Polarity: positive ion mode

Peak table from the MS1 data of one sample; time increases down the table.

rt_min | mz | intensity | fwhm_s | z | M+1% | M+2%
3.93 | 627.103 | 3.6e1 | 4 | - | - | -
3.93 | 667.032 | 3.3e1 | 4 | - | - | -
3.94 | 663.019 | 1.4e1 | 4 | - | - | -
3.95 | 141.959 | 3.4e1 | 8 | - | - | -
3.95 | 589.278 | 2.3e1 | 3 | - | - | -
3.96 | 332.202 | 3.3e1 | 2 | - | - | -
3.96 | 102.019 | 1.5e1 | 8 | - | - | -
3.97 | 640.219 | 7.4e1 | 4 | - | - | -
3.97 | 640.732 | 3.9e1 | 2 | - | - | -
3.99 | 596.116 | 8.8e1 | 4 | 1 | 43 | -
3.99 | 431.979 | 6.7e1 | 4 | - | - | -
4.00 | 725.951 | 7.5e1 | 3 | 1 | 69 | 18
4.00 | 728.979 | 1.8e1 | 5 | - | - | -
4.01 | 128.954 | 4.0e1 | 10 | - | - | -
4.01 | 765.290 | 2.6e1 | 2 | - | - | -
4.01 | 227.088 | 2.0e1 | 3 | - | - | -
4.02 | 353.032 | 6.3e1 | 5 | - | - | -
4.02 | 113.968 | 4.3e1 | 8 | - | - | -
4.02 | 191.138 | 4.0e1 | 3 | - | - | -
4.03 | 209.149 | 8.2e1 | 3 | - | - | -
4.03 | 610.211 | 6.6e1 | 2 | - | - | -
4.03 | 442.100 | 4.4e1 | 2 | - | - | -
4.03 | 660.757 | 3.7e1 | 3 | - | - | -
4.03 | 378.152 | 1.8e1 | 4 | - | - | -
4.03 | 111.021 | 2.2e1 | 5 | - | - | -
4.04 | 130.966 | 3.7e1 | 5 | - | - | -
4.04 | 437.190 | 2.6e1 | 2 | - | - | -
4.05 | 587.090 | 8.6e1 | 4 | 1 | 39 | -
4.05 | 664.020 | 5.1e1 | 3 | - | - | -
4.05 | 569.280 | 3.3e1 | 6 | - | - | -
4.05 | 1187.094 | 1.8e1 | 3 | - | - | -
4.05 | 310.025 | 1.6e1 | 2 | - | - | -
4.06 | 1151.174 | 8.1e1 | 3 | 1 | 48 | 60
4.06 | 1748.179 | 6.9e1 | 3 | - | - | -
4.06 | 445.082 | 5.3e1 | 5 | - | - | -
4.06 | 589.073 | 2.2e1 | 4 | - | - | -
4.06 | 433.090 | 1.5e1 | 4 | - | - | -
4.08 | 1294.066 | 7.3e1 | 3 | - | - | -
4.08 | 437.959 | 7.0e1 | 3 | - | - | -
4.09 | 422.038 | 2.5e1 | 3 | - | - | -
4.10 | 612.126 | 6.7e1 | 3 | - | - | -
4.10 | 338.046 | 2.4e1 | 4 | - | - | -
4.11 | 322.159 | 6.8e1 | 3 | - | - | -
4.11 | 113.966 | 4.2e1 | 11 | - | - | -
4.12 | 613.101 | 2.4e1 | 7 | - | - | -
4.13 | 757.155 | 2.9e1 | 6 | - | - | -
4.13 | 481.068 | 2.7e1 | 2 | - | - | -
4.14 | 618.024 | 7.6e1 | 5 | - | - | -
4.15 | 565.662 | 4.4e1 | 3 | - | - | -
4.15 | 591.565 | 3.8e1 | 4 | - | - | -
4.15 | 445.079 | 3.6e1 | 4 | - | - | -
4.15 | 569.227 | 3.0e1 | 3 | - | - | -
4.15 | 956.040 | 2.8e1 | 3 | - | - | -
4.15 | 310.022 | 2.6e1 | 5 | - | - | -
4.15 | 618.518 | 1.5e1 | 4 | - | - | -
4.16 | 593.077 | 5.6e1 | 2 | - | - | -
4.16 | 1748.179 | 3.4e1 | 3 | - | - | -
4.16 | 659.044 | 2.7e1 | 3 | - | - | -
4.16 | 642.223 | 2.5e1 | 3 | - | - | -
4.17 | 1182.098 | 7.2e1 | 3 | - | - | -
4.17 | 603.062 | 4.9e1 | 3 | - | - | -
4.17 | 664.018 | 4.7e1 | 4 | - | - | -
4.17 | 665.028 | 3.5e1 | 4 | - | - | -
4.17 | 1185.122 | 3.1e1 | 4 | 1 | 55 | -
4.17 | 186.960 | 1.9e1 | 4 | - | - | -
4.19 | 181.047 | 8.1e1 | 3 | - | - | -
4.19 | 199.055 | 3.3e1 | 3 | - | - | -
4.19 | 933.052 | 2.3e1 | 3 | - | - | -
4.23 | 141.961 | 3.8e1 | 9 | - | - | -
4.23 | 610.206 | 3.2e1 | 4 | - | - | -
4.23 | 186.954 | 2.9e1 | 5 | - | - | -
4.25 | 111.024 | 2.8e1 | 16 | - | - | -
4.28 | 533.124 | 4.6e1 | 5 | - | - | -
4.28 | 341.127 | 2.8e1 | 3 | - | - | -
4.29 | 598.339 | 6.7e1 | 3 | - | - | -
4.29 | 597.371 | 6.5e1 | 4 | - | - | -
4.29 | 1213.156 | 3.7e1 | 2 | - | - | -
4.29 | 633.069 | 3.6e1 | 3 | - | - | -
4.29 | 261.049 | 2.5e1 | 3 | - | - | -
4.30 | 552.270 | 8.8e1 | 2 | - | - | -
4.30 | 537.194 | 2.1e1 | 3 | - | - | -
4.30 | 283.148 | 2.0e1 | 3 | - | - | -
4.31 | 339.058 | 6.0e1 | 5 | - | - | -
4.32 | 186.950 | 2.0e1 | 6 | - | - | -
4.33 | 128.952 | 3.6e1 | 5 | - | - | -
4.33 | 593.110 | 3.2e1 | 6 | - | - | -
4.33 | 817.132 | 2.7e1 | 3 | - | - | -
4.33 | 102.019 | 1.4e1 | 3 | - | - | -
4.34 | 816.139 | 4.3e1 | 3 | - | - | -
4.34 | 401.129 | 1.9e1 | 4 | - | - | -
4.36 | 579.127 | 5.7e1 | 3 | 1 | 30 | -
4.36 | 741.153 | 5.3e1 | 3 | - | - | -
4.36 | 737.088 | 4.1e1 | 4 | - | - | -
4.36 | 141.961 | 3.2e1 | 7 | - | - | -
4.36 | 359.202 | 1.8e1 | 3 | - | - | -
4.37 | 408.000 | 1.7e1 | 3 | - | - | -
4.38 | 395.070 | 5.6e1 | 3 | - | - | -
4.38 | 518.188 | 4.2e1 | 4 | - | - | -
4.38 | 812.040 | 2.9e1 | 3 | - | - | -
4.39 | 811.051 | 8.4e1 | 3 | - | - | -
4.39 | 105.037 | 6.4e1 | 3 | - | - | -
4.39 | 780.112 | 3.2e1 | 4 | - | - | -
4.39 | 813.029 | 2.5e1 | 2 | - | - | -
4.40 | 755.122 | 6.3e1 | 2 | - | - | -
4.41 | 771.142 | 6.4e1 | 4 | - | - | -
4.41 | 680.061 | 3.6e1 | 3 | - | - | -
4.41 | 772.136 | 3.2e1 | 4 | - | - | -
4.41 | 1544.246 | 2.8e1 | 2 | - | - | -
4.41 | 647.105 | 7.0e1 | 4 | - | - | -
4.41 | 623.079 | 5.7e1 | 3 | - | - | -
4.41 | 1411.241 | 5.2e1 | 2 | - | - | -
4.41 | 840.042 | 4.9e1 | 3 | - | - | -
4.41 | 373.221 | 4.1e1 | 4 | - | - | -
4.42 | 320.062 | 6.4e1 | 4 | - | - | -
4.42 | 785.127 | 5.0e1 | 4 | - | - | -
4.42 | 829.117 | 1.9e1 | 3 | - | - | -
4.42 | 177.052 | 1.8e1 | 4 | - | - | -
4.42 | 578.110 | 1.5e1 | 4 | - | - | -
4.43 | 219.097 | 8.5e1 | 4 | - | - | -
4.45 | 579.130 | 6.9e1 | 2 | - | - | -
4.45 | 209.074 | 2.7e1 | 4 | - | - | -
4.46 | 468.207 | 7.6e1 | 2 | - | - | -
4.46 | 249.109 | 3.6e1 | 3 | - | - | -
4.46 | 235.176 | 2.7e1 | 5 | - | - | -
4.46 | 623.178 | 2.6e1 | 2 | - | - | -
4.47 | 611.109 | 5.6e1 | 5 | - | - | -
4.47 | 580.144 | 2.9e1 | 6 | - | - | -
4.47 | 155.033 | 2.1e1 | 7 | - | - | -
4.48 | 580.134 | 4.6e1 | 4 | - | - | -
4.48 | 612.123 | 2.4e1 | 4 | 1 | 54 | -
4.48 | 359.146 | 1.7e1 | 3 | - | - | -
4.49 | 736.683 | 5.1e1 | 4 | 3 | 121 | -
4.50 | 536.178 | 4.7e1 | 3 | - | - | -
4.50 | 578.119 | 2.3e1 | 4 | - | - | -
4.50 | 211.092 | 2.2e1 | 6 | - | - | -
4.50 | 339.055 | 1.8e1 | 6 | - | - | -
4.51 | 128.955 | 4.2e1 | 5 | - | - | -
4.51 | 318.172 | 2.4e1 | 3 | - | - | -
4.52 | 801.147 | 8.8e1 | 3 | - | - | -
4.52 | 374.206 | 6.4e1 | 3 | - | - | -
4.52 | 177.049 | 1.5e1 | 3 | - | - | -
4.53 | 682.076 | 7.0e1 | 2 | - | - | -
4.53 | 611.119 | 5.5e1 | 11 | - | - | -
4.53 | 716.070 | 3.5e1 | 4 | - | - | -
4.54 | 756.255 | 2.0e1 | 4 | - | - | -
4.55 | 130.969 | 4.6e1 | 31 | - | - | -
4.56 | 609.142 | 4.6e1 | 4 | - | - | -
4.57 | 497.184 | 4.7e1 | 4 | - | - | -
4.57 | 158.002 | 3.6e1 | 15 | - | - | -
4.58 | 113.967 | 5.4e1 | 25 | - | - | -
4.58 | 186.956 | 3.1e1 | 11 | - | - | -
4.59 | 110.021 | 1.6e1 | 3 | - | - | -
4.61 | 461.737 | 3.3e1 | 4 | - | - | -
4.61 | 560.990 | 3.1e1 | 3 | - | - | -
4.62 | 163.131 | 4.2e1 | 4 | - | - | -
4.62 | 111.023 | 3.6e1 | 35 | - | - | -
4.62 | 371.228 | 2.0e1 | 3 | - | - | -
4.63 | 235.176 | 1.5e1 | 4 | - | - | -
4.63 | 639.102 | 8.1e1 | 3 | - | - | -
4.64 | 369.106 | 2.1e1 | 3 | - | - | -
4.65 | 468.199 | 6.0e1 | 3 | - | - | -
4.65 | 137.060 | 6.0e1 | 3 | - | - | -
4.66 | 521.165 | 3.7e1 | 4 | - | - | -
4.67 | 130.971 | 4.0e1 | 6 | - | - | -
4.68 | 541.213 | 1.7e1 | 2 | - | - | -
4.69 | 589.131 | 2.6e1 | 5 | - | - | -
4.69 | 515.095 | 1.5e1 | 5 | - | - | -
4.73 | 544.000 | 3.3e1 | 4 | - | - | -
4.73 | 465.082 | 2.5e1 | 5 | - | - | -
4.74 | 287.043 | 7.3e1 | 4 | - | - | -
4.74 | 625.125 | 3.8e1 | 4 | - | - | -
4.74 | 735.826 | 2.0e1 | 4 | - | - | -
4.75 | 344.240 | 5.4e1 | 3 | - | - | -
4.75 | 177.057 | 1.5e1 | 7 | - | - | -
4.76 | 699.010 | 1.7e1 | 2 | - | - | -
4.77 | 186.957 | 2.4e1 | 3 | - | - | -
4.81 | 130.969 | 4.2e1 | 10 | - | - | -
4.81 | 110.023 | 1.8e1 | 11 | - | - | -
4.82 | 207.058 | 4.9e1 | 4 | - | - | -
4.83 | 624.224 | 5.8e1 | 6 | - | - | -
4.83 | 758.281 | 3.9e1 | 4 | - | - | -
4.84 | 823.130 | 7.6e1 | 4 | - | - | -
4.84 | 373.113 | 1.6e1 | 4 | - | - | -
4.85 | 855.070 | 6.6e1 | 2 | - | - | -
4.85 | 812.614 | 2.4e1 | 3 | - | - | -
4.85 | 177.053 | 8.5e1 | 5 | - | - | -
4.85 | 209.149 | 3.7e1 | 3 | - | - | -
4.85 | 678.025 | 2.6e1 | 3 | - | - | -
4.86 | 1542.275 | 7.0e1 | 4 | 1 | 46 | -
4.86 | 1571.269 | 4.8e1 | 3 | - | - | -
4.86 | 495.111 | 4.2e1 | 5 | - | - | -
4.86 | 764.082 | 2.3e1 | 4 | - | - | -
4.86 | 1234.229 | 1.7e1 | 3 | - | - | -
4.87 | 793.121 | 8.0e1 | 5 | - | - | -
4.87 | 1594.168 | 4.9e1 | 4 | 1 | 117 | -
4.87 | 798.090 | 4.2e1 | 6 | - | - | -
4.87 | 1564.207 | 4.0e1 | 3 | - | - | -
4.87 | 211.123 | 3.6e1 | 3 | - | - | -
4.87 | 798.611 | 1.8e1 | 3 | - | - | -
4.88 | 770.121 | 5.5e1 | 4 | - | - | -
4.88 | 775.601 | 5.1e1 | 4 | - | - | -
4.88 | 1596.198 | 4.4e1 | 4 | - | - | -
4.88 | 648.023 | 4.3e1 | 4 | - | - | -
4.88 | 649.029 | 4.1e1 | 3 | - | - | -
4.88 | 785.125 | 4.1e1 | 3 | - | - | -
4.88 | 914.037 | 1.7e1 | 3 | - | - | -
4.88 | 870.073 | 1.5e1 | 3 | - | - | -
4.89 | 770.135 | 7.1e1 | 4 | - | - | -
4.89 | 624.232 | 6.4e1 | 13 | - | - | -
4.89 | 826.066 | 4.9e1 | 4 | 1 | 72 | -
4.89 | 565.114 | 2.6e1 | 6 | - | - | -
4.90 | 413.041 | 3.2e1 | 5 | - | - | -
4.91 | 607.117 | 2.9e1 | 5 | - | - | -
4.91 | 186.950 | 2.6e1 | 3 | - | - | -
4.91 | 525.104 | 2.3e1 | 3 | - | - | -
4.93 | 102.020 | 1.7e1 | 6 | - | - | -
4.94 | 428.096 | 3.8e1 | 3 | - | - | -
4.95 | 578.131 | 4.6e1 | 4 | - | - | -
4.95 | 712.194 | 3.9e1 | 2 | - | - | -
4.95 | 717.147 | 3.8e1 | 3 | - | - | -
4.95 | 419.987 | 2.2e1 | 4 | - | - | -
4.96 | 141.962 | 3.3e1 | 16 | - | - | -
4.96 | 567.123 | 8.5e1 | 3 | - | - | -
4.96 | 331.136 | 4.1e1 | 5 | - | - | -
4.96 | 111.021 | 2.9e1 | 7 | - | - | -
4.96 | 631.081 | 1.6e1 | 4 | - | - | -
4.97 | 182.187 | 7.1e1 | 3 | 1 | 18 | -
4.97 | 113.968 | 5.4e1 | 21 | - | - | -
4.97 | 495.100 | 5.1e1 | 4 | - | - | -
4.97 | 141.957 | 2.7e1 | 6 | - | - | -
4.97 | 102.015 | 1.8e1 | 3 | - | - | -
4.98 | 177.051 | 2.7e1 | 6 | - | - | -
4.99 | 700.126 | 8.1e1 | 3 | - | - | -
5.00 | 672.139 | 5.4e1 | 4 | - | - | -
5.00 | 130.967 | 4.1e1 | 8 | - | - | -
5.00 | 112.018 | 1.5e1 | 14 | - | - | -
5.02 | 594.224 | 8.1e1 | 11 | - | - | -
5.02 | 493.102 | 3.9e1 | 5 | - | - | -
5.02 | 158.000 | 3.4e1 | 4 | - | - | -
5.03 | 569.779 | 8.1e1 | 3 | 2 | 38 | -
5.03 | 734.067 | 2.9e1 | 4 | - | - | -
5.04 | 638.138 | 6.0e1 | 3 | - | - | -
5.05 | 331.067 | 3.9e1 | 3 | - | - | -
5.05 | 545.148 | 3.3e1 | 5 | - | - | -
5.05 | 702.140 | 1.8e1 | 6 | - | - | -
5.05 | 802.111 | 1.5e1 | 4 | - | - | -
5.06 | 589.146 | 6.0e1 | 4 | 1 | 46 | -
5.06 | 624.211 | 3.8e1 | 3 | - | - | -
5.07 | 689.145 | 2.9e1 | 6 | - | - | -
5.07 | 110.017 | 1.5e1 | 9 | - | - | -
5.08 | 989.119 | 2.4e1 | 4 | - | - | -
5.09 | 559.102 | 3.6e1 | 3 | - | - | -
5.10 | 599.083 | 2.0e1 | 4 | - | - | -
5.10 | 1071.232 | 1.6e1 | 4 | - | - | -
5.11 | 442.198 | 7.9e1 | 2 | - | - | -
5.11 | 425.169 | 2.9e1 | 4 | - | - | -
5.11 | 127.042 | 2.8e1 | 3 | - | - | -
5.11 | 177.052 | 2.1e1 | 4 | - | - | -
5.12 | 401.140 | 2.8e1 | 4 | - | - | -
5.12 | 145.049 | 2.4e1 | 3 | - | - | -
5.12 | 378.217 | 1.8e1 | 3 | - | - | -
5.12 | 110.021 | 1.6e1 | 2 | - | - | -
5.12 | 351.054 | 7.4e1 | 5 | - | - | -
5.12 | 552.215 | 5.9e1 | 5 | - | - | -
5.12 | 553.205 | 2.3e1 | 5 | - | - | -
5.12 | 763.122 | 2.2e1 | 3 | - | - | -
5.13 | 186.950 | 2.6e1 | 8 | - | - | -
5.13 | 533.126 | 2.5e1 | 3 | - | - | -
5.15 | 803.140 | 4.8e1 | 4 | - | - | -
5.15 | 158.003 | 3.9e1 | 12 | - | - | -
5.15 | 819.165 | 1.4e1 | 3 | - | - | -
5.16 | 393.180 | 5.7e1 | 3 | - | - | -
5.17 | 800.118 | 4.2e1 | 3 | - | - | -
5.17 | 609.142 | 2.2e1 | 7 | - | - | -
5.18 | 336.171 | 5.2e1 | 4 | - | - | -
5.18 | 102.015 | 1.6e1 | 13 | - | - | -
5.18 | 655.136 | 5.3e1 | 7 | - | - | -
5.20 | 283.138 | 2.0e1 | 3 | - | - | -
5.22 | 416.238 | 5.0e1 | 4 | - | - | -
5.22 | 449.078 | 2.5e1 | 4 | - | - | -
5.23 | 817.149 | 2.7e1 | 5 | - | - | -
5.23 | 130.006 | 1.4e1 | 4 | - | - | -
5.23 | 401.136 | 6.6e1 | 6 | - | - | -
5.23 | 550.200 | 4.7e1 | 6 | - | - | -
5.23 | 123.048 | 3.3e1 | 2 | - | - | -
5.23 | 112.019 | 1.8e1 | 10 | - | - | -
5.24 | 105.040 | 4.1e1 | 3 | - | - | -
5.24 | 801.169 | 3.3e1 | 4 | - | - | -
5.26 | 891.116 | 5.0e1 | 3 | - | - | -
5.26 | 186.958 | 2.5e1 | 3 | - | - | -
5.27 | 538.201 | 2.1e1 | 4 | - | - | -
5.28 | 494.494 | 6.2e1 | 5 | - | - | -
5.29 | 588.033 | 7.7e1 | 6 | - | - | -
5.29 | 898.034 | 1.7e1 | 3 | - | - | -
5.29 | 1017.162 | 4.5e1 | 3 | - | - | -
5.29 | 771.159 | 4.4e1 | 6 | - | - | -
5.29 | 469.008 | 4.3e1 | 3 | - | - | -
5.29 | 509.088 | 3.3e1 | 4 | - | - | -
5.29 | 686.228 | 2.0e1 | 4 | - | - | -
5.30 | 1530.138 | 6.7e1 | 4 | - | - | -
5.30 | 1009.117 | 6.6e1 | 4 | - | - | -
5.30 | 1007.150 | 4.4e1 | 2 | - | - | -
5.30 | 713.180 | 2.9e1 | 3 | - | - | -
5.30 | 590.032 | 2.8e1 | 4 | - | - | -
5.31 | 957.172 | 6.8e1 | 2 | - | - | -
5.31 | 522.212 | 5.6e1 | 7 | - | - | -
5.31 | 209.075 | 2.0e1 | 5 | - | - | -
5.32 | 469.018 | 2.7e1 | 4 | - | - | -
5.33 | 301.059 | 3.2e1 | 4 | - | - | -
5.33 | 581.106 | 1.6e1 | 3 | - | - | -
5.34 | 507.080 | 5.9e1 | 3 | - | - | -
5.34 | 948.375 | 1.6e1 | 4 | - | - | -
5.34 | 141.960 | 3.3e1 | 10 | - | - | -
5.34 | 799.101 | 2.5e1 | 4 | - | - | -
5.35 | 195.134 | 7.9e1 | 2 | - | - | -
5.35 | 133.101 | 6.6e1 | 2 | - | - | -
5.35 | 815.141 | 6.3e1 | 7 | - | - | -
5.35 | 993.182 | 3.8e1 | 4 | - | - | -
5.35 | 209.151 | 2.1e1 | 3 | - | - | -
5.38 | 520.199 | 4.2e1 | 4 | - | - | -
5.39 | 110.021 | 1.6e1 | 5 | - | - | -
5.40 | 835.180 | 7.2e1 | 4 | - | - | -
5.40 | 479.091 | 1.9e1 | 4 | - | - | -
5.40 | 186.953 | 3.2e1 | 4 | - | - | -
5.40 | 112.020 | 2.0e1 | 5 | - | - | -
5.41 | 347.058 | 2.4e1 | 2 | - | - | -
5.42 | 112.017 | 2.1e1 | 5 | - | - | -
5.42 | 449.088 | 1.8e1 | 5 | - | - | -
5.43 | 520.191 | 5.7e1 | 4 | 1 | 30 | -
5.44 | 111.983 | 1.8e1 | 4 | - | - | -
5.44 | 130.013 | 1.5e1 | 5 | - | - | -
5.45 | 771.173 | 3.8e1 | 3 | - | - | -
5.46 | 158.004 | 3.7e1 | 7 | - | - | -
5.47 | 508.042 | 1.5e1 | 3 | - | - | -
5.48 | 711.118 | 2.1e1 | 4 | - | - | -
5.49 | 741.143 | 3.8e1 | 5 | - | - | -
5.50 | 744.151 | 8.2e1 | 3 | - | - | -
5.50 | 853.147 | 1.8e1 | 3 | - | - | -
5.51 | 746.136 | 4.3e1 | 3 | - | - | -
5.51 | 191.103 | 2.1e1 | 3 | - | - | -
5.51 | 774.173 | 2.0e1 | 5 | - | - | -
5.51 | 747.156 | 1.7e1 | 3 | - | - | -
5.52 | 772.142 | 8.4e1 | 4 | - | - | -
5.52 | 773.184 | 4.3e1 | 3 | - | - | -
5.52 | 186.955 | 2.7e1 | 5 | - | - | -
5.52 | 209.117 | 1.9e1 | 4 | - | - | -
5.53 | 671.151 | 7.3e1 | 3 | - | - | -
5.53 | 692.123 | 3.0e1 | 3 | - | - | -
5.54 | 491.092 | 5.3e1 | 2 | - | - | -
5.54 | 680.135 | 2.6e1 | 4 | - | - | -
5.54 | 653.118 | 2.4e1 | 4 | - | - | -
5.54 | 177.049 | 2.0e1 | 4 | - | - | -
5.55 | 447.198 | 1.8e1 | 4 | - | - | -
5.55 | 737.176 | 1.6e1 | 4 | - | - | -
5.55 | 717.142 | 1.6e1 | 4 | - | - | -
5.55 | 102.020 | 1.5e1 | 6 | - | - | -
5.56 | 715.128 | 8.4e1 | 4 | - | - | -
5.56 | 112.019 | 1.8e1 | 8 | - | - | -
5.56 | 835.197 | 6.0e1 | 4 | 1 | 56 | -
5.56 | 225.033 | 2.4e1 | 3 | - | - | -
5.56 | 800.174 | 1.4e1 | 5 | - | - | -
5.57 | 667.174 | 3.3e1 | 4 | - | - | -
5.57 | 636.249 | 1.6e1 | 3 | - | - | -
5.60 | 262.976 | 1.7e1 | 3 | - | - | -
5.61 | 102.015 | 1.9e1 | 9 | - | - | -
5.61 | 209.074 | 1.6e1 | 4 | - | - | -
5.62 | 741.151 | 3.8e1 | 6 | - | - | -
5.63 | 111.987 | 2.1e1 | 9 | - | - | -
5.63 | 867.204 | 1.5e1 | 5 | - | - | -
5.64 | 468.202 | 7.2e1 | 5 | - | - | -
5.67 | 141.961 | 3.5e1 | 25 | - | - | -
5.67 | 111.990 | 1.6e1 | 6 | - | - | -
5.67 | 130.008 | 1.6e1 | 16 | - | - | -
5.69 | 405.094 | 6.7e1 | 4 | - | - | -
5.70 | 285.158 | 3.9e1 | 3 | - | - | -
5.70 | 740.122 | 1.9e1 | 4 | - | - | -
5.71 | 671.148 | 2.5e1 | 5 | - | - | -
5.71 | 110.020 | 1.7e1 | 7 | - | - | -
5.72 | 711.126 | 3.8e1 | 3 | - | - | -
5.72 | 774.196 | 7.0e1 | 3 | - | - | -
5.75 | 171.993 | 1.5e1 | 6 | - | - | -
5.77 | 456.224 | 2.0e1 | 3 | - | - | -
5.77 | 467.016 | 1.5e1 | 4 | - | - | -
5.78 | 413.011 | 6.4e1 | 3 | - | - | -
5.80 | 1123.336 | 6.8e1 | 4 | - | - | -
5.80 | 1309.848 | 4.5e1 | 4 | - | - | -
5.80 | 659.111 | 2.7e1 | 3 | - | - | -
5.80 | 497.074 | 1.5e1 | 3 | - | - | -
5.82 | 186.952 | 3.4e1 | 15 | - | - | -
5.83 | 761.134 | 1.9e1 | 4 | - | - | -
5.83 | 115.969 | 1.6e1 | 5 | - | - | -
5.83 | 759.144 | 7.3e1 | 4 | - | - | -
5.83 | 219.094 | 5.5e1 | 4 | - | - | -
5.83 | 833.114 | 1.5e1 | 3 | - | - | -
5.84 | 113.968 | 6.9e1 | 111 | - | - | -
5.84 | 388.131 | 2.3e1 | 3 | - | - | -
5.85 | 141.959 | 4.4e1 | 9 | - | - | -
5.86 | 569.096 | 2.3e1 | 3 | - | - | -
5.87 | 227.016 | 2.7e1 | 4 | - | - | -
5.89 | 1049.744 | 1.5e1 | 4 | - | - | -
